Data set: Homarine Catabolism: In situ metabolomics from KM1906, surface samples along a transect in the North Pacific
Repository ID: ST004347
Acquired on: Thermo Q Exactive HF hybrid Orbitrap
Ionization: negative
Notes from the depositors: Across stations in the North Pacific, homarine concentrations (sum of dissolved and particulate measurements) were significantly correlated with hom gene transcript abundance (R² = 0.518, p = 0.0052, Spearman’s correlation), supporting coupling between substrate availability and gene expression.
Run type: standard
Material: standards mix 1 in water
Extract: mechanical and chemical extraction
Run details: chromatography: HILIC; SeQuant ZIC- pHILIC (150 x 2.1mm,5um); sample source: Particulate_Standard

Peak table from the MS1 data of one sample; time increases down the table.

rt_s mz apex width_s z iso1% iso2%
1176 63.961 4.5e4 5 - - -
1177 180.958 8.7e4 108 - - -
1177 227.013 9.7e4 23 - - -
1177 164.939 7.2e4 5 - - -
1178 212.235 1.8e5 15 - - -
1179 142.962 7.3e4 15 - - -
1179 61.970 6.0e4 5 - - -
1179 152.046 4.2e4 5 - - -
1180 138.066 8.4e4 9 - - -
1180 238.949 8.1e4 37 - - -
1180 151.039 5.5e4 24 - - -
1180 161.046 4.6e4 5 - - -
1181 232.931 6.1e4 7 - - -
1181 165.019 5.4e4 9 - - -
1182 141.966 7.1e4 69 - - -
1182 219.175 6.4e4 5 - - -
1183 109.941 8.2e4 50 - - -
1183 230.967 7.6e4 24 - - -
1183 100.039 6.1e4 6 - - -
1184 93.033 3.0e5 166 - - -
1184 119.024 7.8e4 5 - - -
1184 116.949 6.2e4 75 - - -
1184 146.024 5.3e4 6 - - -
1184 116.019 4.4e4 13 - - -
1184 123.948 4.1e4 15 - - -
1187 166.952 5.4e4 9 - - -
1188 263.913 6.4e4 6 - - -
1189 171.067 2.9e5 5 - - -
1189 160.051 1.5e5 5 - - -
1189 133.040 1.5e5 19 - - -
1189 146.072 1.4e5 20 - - -
1189 116.024 1.2e5 13 - - -
1189 216.089 1.0e5 28 - - -
1189 146.035 9.8e4 7 - - -
1189 117.928 6.2e4 63 - - -
1189 94.931 5.4e4 21 - - -
1191 192.951 8.2e4 12 - - -
1191 136.978 6.8e4 15 - - -
1192 61.001 2.0e5 34 - - -
1193 311.169 5.8e4 18 - - -
1195 159.067 2.5e5 13 - - -
1195 175.062 2.4e5 18 - - -
1195 110.035 2.3e5 5 - - -
1195 125.035 2.1e5 5 - - -
1195 108.019 2.1e5 14 - - -
1195 107.043 2.0e5 19 - - -
1195 82.040 1.9e5 14 - - -
1195 138.066 1.9e5 13 - - -
1195 111.019 1.8e5 15 - - -
1195 202.073 1.7e5 5 - - -
1195 173.046 1.5e5 18 - - -
1195 162.067 1.5e5 11 - - -
1195 177.078 1.5e5 5 - - -
1195 186.078 1.4e5 22 - - -
1195 96.008 1.3e5 14 - - -
1195 113.035 1.3e5 5 - - -
1195 99.019 1.2e5 12 - - -
1195 137.035 1.2e5 15 - - -
1195 172.062 1.1e5 25 - - -
1195 228.089 8.8e4 9 - - -
1195 210.079 7.9e4 9 - - -
1195 135.056 7.1e4 11 - - -
1195 188.057 6.3e4 15 - - -
1195 100.039 6.3e4 15 - - -
1195 165.041 5.5e4 17 - - -
1195 110.024 4.8e4 10 - - -
1196 103.039 6.3e4 19 - - -
1197 140.046 9.9e4 11 - - -
1197 127.050 7.0e4 8 - - -
1197 220.945 5.1e4 10 - - -
1197 108.056 7.1e4 25 - - -
1197 215.083 5.4e4 9 - - -
1197 251.922 3.8e4 6 - - -
1199 173.083 9.3e4 9 - - -
1199 174.067 6.2e4 9 - - -
1200 69.008 9.2e4 17 - - -
1200 112.998 5.6e4 23 - - -
1200 71.013 5.4e4 27 - - -
1200 195.947 4.6e4 7 - - -
1201 66.009 2.8e5 4 - - -
1201 157.051 2.7e5 14 - - -
1201 81.045 2.6e5 14 - - -
1201 107.024 2.6e5 14 - - -
1201 133.051 2.3e5 14 - - -
1201 121.040 1.6e5 11 - - -
1201 225.089 7.2e4 8 - - -
1201 228.933 6.7e4 9 - - -
1201 160.062 6.3e4 10 - - -
1201 112.039 4.5e4 7 - - -
1202 89.013 6.7e4 19 - - -
1202 179.057 5.7e4 10 - - -
1202 162.967 5.1e4 7 - - -
1203 214.934 7.7e4 80 - - -
1203 172.007 5.9e4 20 - - -
1203 258.944 5.5e4 18 - - -
1203 206.163 4.9e4 8 - - -
1204 211.912 3.1e5 6 - - -
1204 212.235 2.1e5 7 - - -
1204 230.967 8.8e4 17 - - -
1206 87.044 2.6e5 143 - - -
